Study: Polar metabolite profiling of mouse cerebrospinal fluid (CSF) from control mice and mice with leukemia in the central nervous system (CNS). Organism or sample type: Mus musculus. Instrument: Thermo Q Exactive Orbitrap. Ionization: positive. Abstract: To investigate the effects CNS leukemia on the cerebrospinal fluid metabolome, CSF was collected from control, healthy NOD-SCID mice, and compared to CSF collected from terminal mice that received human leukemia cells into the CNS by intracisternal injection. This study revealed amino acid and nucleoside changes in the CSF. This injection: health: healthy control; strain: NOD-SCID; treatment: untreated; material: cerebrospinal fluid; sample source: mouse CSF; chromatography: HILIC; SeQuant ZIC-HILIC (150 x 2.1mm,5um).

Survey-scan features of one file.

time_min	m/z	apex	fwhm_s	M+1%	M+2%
0.06	74.096	1.2e8	7	-	-
0.14	74.096	9.2e7	6	-	-
0.19	144.982	2.9e6	10	-	-
0.29	111.092	9.1e6	18	-	-
0.29	130.159	3.9e6	10	-	-
0.31	74.096	8.4e7	7	-	-
0.36	144.982	3.5e6	87	-	-
0.46	118.086	2.6e6	21	-	-
0.56	130.159	2.7e6	12	-	-
0.59	74.096	6.2e7	13	-	-
0.61	118.086	2.5e6	6	-	-
0.71	74.096	5.3e7	6	-	-
0.74	118.086	2.6e6	12	-	-
0.76	74.096	5.0e7	7	0	-
0.84	74.096	4.9e7	6	0	-
0.88	83.060	5.1e6	24	-	-
0.98	74.096	4.6e7	17	-	-
0.98	83.060	5.4e6	19	-	-
1.23	118.086	2.6e6	16	-	-
1.39	74.096	3.5e7	16	-	-
1.55	118.086	2.7e6	32	-	-
1.58	74.096	3.3e7	15	-	-
1.66	290.188	4.3e6	10	43	-
1.69	300.198	9.8e6	11	34	-
1.69	434.779	5.7e6	13	46	-
1.69	384.771	3.8e6	16	45	-
1.69	350.206	3.1e6	11	36	-
1.69	256.850	3.1e6	10	44	-
1.72	74.096	2.2e7	6	-	-
1.72	83.060	6.2e6	43	-	-
1.74	388.211	9.5e6	16	25	3
1.74	391.072	5.1e6	6	-	-
1.77	449.347	8.2e7	13	26	4
1.77	267.171	1.2e7	14	-	-
1.77	293.190	1.0e7	17	34	-
1.77	488.299	9.3e6	16	30	-
1.77	380.190	4.6e6	13	17	-
1.80	393.285	7.9e7	16	23	3
1.80	421.316	6.2e7	13	25	3
1.80	376.258	3.4e7	14	22	3
1.80	870.993	6.5e6	14	40	23
1.80	352.159	6.0e6	13	14	-
1.80	343.153	5.2e6	16	25	-
1.80	502.040	5.0e6	17	21	13
1.80	585.373	4.5e6	13	31	9
1.80	470.067	4.0e6	14	22	8
1.80	462.965	2.7e6	14	18	16
1.82	446.991	1.7e7	11	19	8
1.82	442.036	1.5e7	11	18	7
1.82	474.008	9.8e6	13	19	14
1.82	478.964	3.3e6	13	19	16
1.85	149.059	6.9e7	13	10	-
1.85	460.268	6.2e7	13	29	5
1.85	415.210	2.6e7	14	24	5
1.85	315.122	2.6e7	14	21	2
1.85	432.237	2.1e7	14	27	4
1.85	243.182	1.9e7	16	28	-
1.85	485.357	5.2e6	13	32	-
1.85	118.065	3.8e6	14	-	-
1.85	416.227	3.7e6	13	18	-
1.85	486.264	3.7e6	13	28	-
1.85	105.033	2.6e6	14	-	-
1.88	360.179	4.4e7	16	22	3
1.88	332.148	2.1e7	13	19	2
1.88	163.075	1.2e7	19	12	-
1.88	311.184	7.3e6	9	16	-
1.88	356.242	4.7e6	8	25	-
1.90	228.232	6.3e6	11	15	-
1.90	316.211	6.0e6	11	16	-
1.90	288.252	2.7e6	11	-	-
1.93	239.127	4.1e6	9	-	-
1.98	613.349	2.9e7	13	39	35
1.98	652.302	1.5e7	9	48	36
2.01	238.109	1.8e7	17	-	-
2.01	217.106	1.4e7	9	11	-
2.01	238.115	1.0e7	17	-	-
2.01	251.185	5.0e6	10	-	-
2.01	238.079	4.5e6	19	-	-
2.01	296.104	3.3e6	16	-	-
2.01	546.268	2.9e6	8	-	-
2.01	558.267	2.8e6	11	-	-
2.01	544.252	2.7e6	11	48	-
2.01	520.331	2.6e6	13	33	-
2.03	238.086	2.4e7	16	13	34
2.03	476.305	4.9e6	11	-	-
2.03	274.200	4.3e6	11	-	-
2.06	238.099	3.6e9	17	14	33
2.06	125.015	8.2e7	10	8	-
2.06	220.088	2.4e7	16	-	-
2.06	222.085	7.4e6	17	20	-
2.06	630.300	5.3e6	10	-	-
2.06	241.093	4.9e6	17	-	-
2.06	152.026	3.6e6	17	-	-
2.06	115.054	3.3e6	22	-	-
2.09	238.111	2.6e7	16	-	-
2.09	432.279	1.0e7	10	16	-
2.09	165.046	3.2e6	21	-	-
2.11	228.159	1.0e8	10	13	-
2.11	179.062	4.7e7	21	12	27
2.11	166.041	1.9e7	22	10	29
2.11	388.253	1.6e7	10	11	-
2.11	235.090	1.0e7	19	14	-
2.11	249.115	6.3e6	14	20	33
2.11	238.002	6.3e6	10	18	29
2.11	163.031	5.6e6	22	15	38
2.11	170.117	3.8e6	16	-	-
2.11	238.129	3.2e6	11	-	-
2.11	238.072	3.1e6	11	-	-
2.11	128.062	2.7e6	21	-	-
2.14	209.054	4.2e7	21	-	-
2.14	127.012	2.7e7	21	11	-
2.14	344.227	1.8e7	6	13	-
2.14	238.199	5.8e6	10	-	-
2.14	502.242	4.4e6	8	-	-
2.14	238.122	3.6e6	17	-	-
2.14	327.200	2.9e6	8	-	-
2.17	350.116	3.6e7	10	14	4
2.17	302.195	2.9e7	8	12	-
2.17	300.201	1.1e7	6	-	-
2.17	283.174	7.5e6	8	-	-
2.17	189.046	4.6e6	21	16	32
2.17	253.100	4.2e6	6	-	-
2.17	165.010	3.7e6	17	-	-
2.17	500.226	3.5e6	10	-	-
2.17	586.274	3.4e6	6	-	-
2.17	699.224	3.2e6	6	39	-
2.17	572.258	2.8e6	8	-	-
2.19	239.148	6.9e6	13	11	-
2.19	222.068	4.4e6	29	-	-
2.19	224.092	3.7e6	14	-	-
2.22	224.083	6.7e8	18	13	32
2.22	207.057	1.4e8	21	12	1
2.22	210.057	5.0e6	22	-	-
2.22	372.098	2.9e6	24	-	-
2.22	236.083	2.9e6	22	-	-
2.25	254.093	1.8e8	18	14	33
2.25	206.073	5.7e6	18	-	-
2.25	251.084	4.3e6	13	-	-
2.25	224.095	4.1e6	14	-	-
2.25	237.998	2.6e6	10	-	-
2.30	235.099	1.8e7	16	16	35
2.33	265.109	2.7e7	18	16	30
2.33	595.242	3.1e6	10	21	-
2.35	221.110	6.7e8	21	12	4
2.35	295.120	5.2e7	21	17	33
2.35	237.105	2.2e7	22	-	-
2.35	195.122	1.4e7	19	10	-
2.35	223.051	3.1e6	22	24	34
2.38	137.071	1.5e7	13	8	-
2.38	83.060	6.5e6	35	-	-
2.38	221.122	4.5e6	21	-	-
2.41	149.071	1.1e7	8	-	-
2.41	222.109	4.7e6	22	-	-
2.41	221.119	4.5e6	22	-	-
2.41	114.091	4.3e6	18	12	-
2.43	240.078	2.3e8	19	13	33
2.43	121.076	1.5e7	8	-	-
2.43	177.046	5.2e6	18	14	26
2.43	221.099	4.4e6	21	-	-
2.43	205.041	4.0e6	21	15	34
2.46	195.057	1.2e7	18	16	33
2.46	325.130	6.6e6	22	-	-
2.46	209.072	3.7e6	21	-	-
2.46	151.031	3.0e6	37	12	30
2.49	106.065	3.1e6	14	-	-
2.51	121.076	2.0e7	8	-	-
2.51	190.097	5.5e6	16	-	-
2.51	341.140	2.8e6	10	-	-
2.54	167.081	2.3e8	16	8	-
2.54	149.071	2.6e7	13	7	-
2.54	239.066	2.6e7	30	-	-
2.54	212.095	7.7e6	132	-	-
2.54	97.076	5.8e6	14	8	-
2.54	221.092	3.8e6	26	-	-
2.54	228.086	2.9e6	30	12	-
2.57	125.071	1.1e7	13	7	-
2.57	251.094	4.9e6	22	18	32
2.59	138.091	3.1e6	16	11	-
2.67	151.096	7.9e6	16	6	-
2.67	281.104	5.4e6	21	18	30
2.70	95.060	6.1e6	13	5	-
2.70	251.102	5.7e6	24	13	-
2.78	197.092	8.9e6	21	11	-
2.78	311.115	8.2e6	26	17	33
2.81	169.097	5.1e6	26	9	-
2.83	171.076	3.2e6	19	11	-
2.86	202.180	2.2e7	26	13	-
2.86	156.065	1.2e7	49	-	-
2.86	111.055	5.6e6	14	7	-
2.86	158.117	4.0e6	22	9	-
2.86	187.060	3.8e6	19	8	-
2.89	122.081	7.4e6	34	-	-
2.89	118.086	3.7e6	54	6	-
2.91	157.060	4.0e6	16	7	-
2.94	74.096	2.1e7	11	-	-
2.97	102.055	1.6e7	11	5	-
2.97	122.081	7.5e6	27	-	-
2.99	155.081	1.5e8	16	8	-
2.99	83.060	1.9e7	18	5	-
2.99	137.071	1.2e7	19	8	-
2.99	166.097	8.8e6	30	10	-
3.02	239.175	3.0e6	18	-	-
3.05	123.055	1.5e8	11	6	-
3.07	134.081	4.6e6	16	8	-
3.10	153.066	1.8e7	14	7	-
3.10	212.055	1.2e7	29	9	-
3.10	168.065	8.2e6	16	10	-
3.10	97.076	5.5e6	14	7	-
3.10	154.050	4.2e6	14	7	-
3.10	171.112	3.6e6	123	12	-
3.13	417.020	2.1e7	21	21	9
3.13	167.092	5.8e6	16	7	-
3.13	201.087	4.2e6	24	9	-
3.13	130.086	3.3e6	27	-	-
3.15	141.066	8.6e6	18	7	-
3.18	200.055	2.6e6	22	-	-
3.18	90.055	2.6e6	16	-	-
3.21	74.096	2.0e7	11	-	-
3.21	113.071	1.7e7	6	-	-
3.21	144.982	1.4e7	22	5	46
3.21	199.107	3.6e6	22	11	-
3.21	233.914	3.1e6	16	-	-
3.21	235.912	2.6e6	16	-	-
3.23	232.081	7.4e6	18	9	3
3.23	128.070	3.6e6	14	6	-
3.26	313.102	1.6e7	18	14	2
3.26	146.081	2.6e6	19	9	-
3.26	227.102	2.5e6	34	-	-
3.29	113.071	2.0e7	8	-	-
3.29	148.097	2.6e6	27	-	-
3.31	187.071	5.5e6	18	8	5
3.31	126.055	3.9e6	14	8	-
3.34	172.060	3.0e6	14	8	-
3.37	140.082	3.0e6	14	-	-
3.39	142.050	8.2e6	10	-	-
3.44	122.081	7.0e6	8	-	-
3.44	354.155	6.5e6	11	12	-
3.44	326.124	3.5e6	10	11	-
3.44	121.076	2.5e6	25	-	-
3.47	343.130	2.3e7	13	16	2
3.47	342.133	6.2e6	13	-	-
3.47	217.070	3.3e6	19	11	-
3.50	185.092	2.4e8	24	9	-
3.50	127.086	1.0e8	29	6	-
3.50	149.071	6.2e6	30	-	-
3.50	109.076	3.2e6	29	10	-
3.58	113.066	2.6e6	8	-	-
3.60	95.060	1.2e7	10	7	-
3.63	122.081	7.2e6	10	-	-
3.63	198.076	6.5e6	21	-	-
3.63	113.067	3.1e6	16	-	-
3.63	221.092	2.8e6	22	-	-
3.66	113.071	4.0e8	19	6	-
3.68	95.060	1.3e7	17	6	-
3.68	113.067	2.9e6	22	-	-
3.68	114.068	2.9e6	21	-	-
3.71	450.932	9.6e6	24	16	12
3.71	477.949	3.0e6	62	24	20
3.71	466.906	2.9e6	24	16	-
3.74	118.122	9.8e6	21	7	-
3.79	131.034	5.1e6	13	5	-
3.79	269.046	3.3e6	11	10	-
3.81	168.065	6.9e6	16	8	-
3.89	171.076	7.9e6	32	-	-
3.89	122.081	6.8e6	14	-	-
3.89	186.076	4.4e6	27	-	-
3.89	144.065	2.5e6	43	-	-
3.97	445.977	7.0e7	63	16	13
3.97	343.113	1.9e7	24	15	2
3.97	150.076	6.7e6	29	6	-
3.97	122.081	6.4e6	13	-	-
3.97	213.087	4.5e6	43	16	-
3.97	474.008	3.2e6	70	20	15
4.00	157.097	8.7e6	33	8	-
4.05	172.060	1.0e8	21	8	1
4.05	257.076	7.9e7	68	11	1
4.05	215.102	1.3e7	44	11	-
4.08	154.050	4.2e6	21	11	-
4.08	200.091	3.2e6	32	-	-
4.13	176.091	5.1e6	27	9	-
4.18	180.086	1.8e7	33	8	-
4.18	122.081	5.2e6	14	-	-
4.18	270.096	2.6e6	24	16	-
4.21	83.060	5.5e6	14	-	-
4.26	174.076	1.1e7	24	-	-
4.29	130.050	1.3e7	16	5	-
4.29	120.065	6.9e6	22	-	-
4.29	139.050	4.6e6	21	7	-
4.32	162.076	1.3e7	40	-	-
4.42	120.065	7.9e6	10	5	-
4.45	143.081	2.1e8	22	6	-
4.45	127.039	2.9e6	44	8	-
4.47	125.071	2.1e7	30	7	-
4.47	202.071	3.9e6	11	11	-
4.47	287.123	3.2e6	32	-	-
4.47	251.102	2.9e6	30	-	-
4.50	83.060	5.6e6	25	-	-
4.53	117.085	1.2e7	8	-	-
4.55	130.159	2.5e6	10	-	-
4.58	186.076	7.2e6	21	8	-
4.58	286.091	2.6e6	49	12	-
4.61	114.066	4.6e7	17	5	-
4.61	117.085	1.5e7	10	4	-
4.61	220.117	5.4e6	97	-	-
4.61	122.081	4.1e6	16	-	-
4.61	269.112	3.6e6	49	-	-
4.63	129.066	5.7e6	16	6	-
4.63	245.112	3.1e6	56	-	-
4.63	120.081	2.6e6	8	-	-
4.63	141.066	2.5e6	19	8	-
4.66	130.159	7.2e6	6	10	-
4.69	83.060	5.5e6	29	-	-
4.77	192.086	1.9e7	27	7	1
4.77	201.087	1.1e7	40	-	-
4.77	142.050	3.5e6	38	-	-
4.79	158.117	8.5e6	24	9	-
4.79	289.054	3.3e6	21	13	-
4.84	221.110	6.7e6	6	12	-
4.87	120.065	9.1e6	22	4	-
4.90	102.055	5.1e6	19	-	-
4.90	122.081	3.6e6	13	-	-
4.90	142.050	2.9e6	11	-	-
4.95	175.110	3.3e6	22	-	-
4.98	176.113	4.5e7	22	-	-
4.98	166.086	3.9e7	24	10	-
4.98	120.081	2.4e7	24	9	-
4.98	129.104	2.3e7	22	-	-
5.14	120.065	6.0e6	17	-	-
5.14	814.932	3.6e6	6	31	22
5.14	418.960	3.1e6	6	17	-
5.14	122.081	2.9e6	10	-	-
5.16	195.076	3.0e6	22	-	-
5.19	222.097	5.0e6	6	-	-
5.24	111.055	3.2e6	8	-	-
5.27	202.071	5.8e6	22	9	-
5.27	122.081	2.7e6	11	-	-
5.27	137.046	2.7e6	21	6	-
5.29	83.060	4.1e6	13	-	-
5.35	173.092	1.1e8	21	8	-
5.40	129.066	4.9e6	16	5	-
5.40	144.102	4.2e6	22	9	-
5.43	111.055	8.2e6	14	6	-
5.43	144.065	2.5e6	33	-	-
5.48	132.102	1.1e7	11	-	-
5.48	102.066	3.4e6	14	-	-
5.51	83.060	4.1e6	14	-	-
5.53	144.982	3.3e6	59	-	-
5.59	414.005	1.0e8	82	15	8
5.59	809.976	2.0e7	87	35	23
5.72	215.066	1.1e7	14	9	-
5.72	141.066	5.3e6	13	7	-
5.72	590.052	3.5e6	13	31	8
5.72	415.097	2.8e6	10	19	-
5.74	192.086	8.7e7	30	8	1
5.74	287.087	2.6e6	13	14	-
5.77	148.060	6.9e6	81	-	-
5.77	120.065	6.7e6	8	-	-
5.77	206.102	2.5e6	17	9	-
5.80	118.086	2.2e7	6	-	-
5.80	204.123	8.7e6	16	9	-
5.82	144.982	8.2e6	13	4	44
5.82	186.076	4.1e6	25	9	4
5.85	158.045	4.3e6	16	6	-
5.93	92.110	9.0e6	19	-	-
5.93	86.096	4.5e6	21	-	-
5.96	118.086	6.1e7	19	6	-
5.96	139.119	4.8e7	21	-	-
5.96	132.102	1.6e7	24	7	-
5.96	231.097	1.2e7	25	10	-
5.96	122.081	3.6e6	19	-	-
5.98	217.081	7.0e6	19	8	-
6.01	102.055	2.6e7	10	-	-
6.06	176.091	7.0e6	19	8	-
6.06	90.055	4.5e6	8	-	-
6.06	225.086	4.3e6	22	-	-
6.06	282.119	3.0e6	19	12	-
6.09	263.075	4.5e6	51	-	-
6.11	122.081	3.5e6	11	-	-
6.11	150.112	3.4e6	14	7	-
6.14	83.060	5.7e6	38	-	-
6.17	102.055	7.1e7	6	-	-
6.17	90.055	8.9e6	6	-	-
6.17	143.081	8.8e6	21	-	-
6.25	205.097	7.2e6	21	-	-
6.25	104.053	2.5e6	24	-	-
6.27	150.058	4.2e7	14	5	4
6.27	90.055	1.5e7	6	-	-
6.27	133.032	8.2e6	16	6	6
6.27	188.070	8.1e6	19	13	-
6.27	138.048	7.6e6	13	-	-
6.30	156.072	2.4e7	24	-	-
6.33	120.065	1.1e8	27	5	-
6.33	203.102	9.5e7	27	9	1
6.33	275.123	6.7e6	33	12	-
6.33	158.154	3.6e6	22	10	-
6.35	185.092	4.1e7	71	8	-
6.35	83.060	6.5e6	17	-	-
6.35	125.071	6.1e6	62	6	-
6.35	138.076	4.7e6	24	-	-
6.35	138.055	4.6e6	22	-	-
